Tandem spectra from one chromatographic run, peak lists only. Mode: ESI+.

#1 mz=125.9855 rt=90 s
++++ (over 70%) | 102.946
+++ (30 to 70%) | 102.953 / 122.036
++ (10 to 30%) | 102.960 / 122.045
+ (up to 10%) | 102.971 / 102.989

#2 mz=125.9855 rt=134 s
++++ (over 70%) | 115.002 / 118.990
+++ (30 to 70%) | 111.760

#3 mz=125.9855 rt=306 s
++++ (over 70%) | 112.020
+++ (30 to 70%) | 117.709

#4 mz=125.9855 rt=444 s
++++ (over 70%) | 100.952 / 111.619 / 116.092

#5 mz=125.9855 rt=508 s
++++ (over 70%) | 108.742 / 121.980

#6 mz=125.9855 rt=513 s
++++ (over 70%) | 100.956 / 111.059
++ (10 to 30%) | 111.071 / 113.904
+ (up to 10%) | 111.079 / 122.877

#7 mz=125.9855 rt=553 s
++++ (over 70%) | 112.101
++ (10 to 30%) | 112.123
+ (up to 10%) | 101.108 / 112.145

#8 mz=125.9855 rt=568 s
++++ (over 70%) | 100.960
+++ (30 to 70%) | 101.963 / 112.097
+ (up to 10%) | 100.115 / 101.974 / 120.017

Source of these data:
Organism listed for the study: Environmental
Mass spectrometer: Agilent 6545 LC/Q-TOF
Material: ex vivo human gut microbiome community
Treatment: ketoprofen
Dataset: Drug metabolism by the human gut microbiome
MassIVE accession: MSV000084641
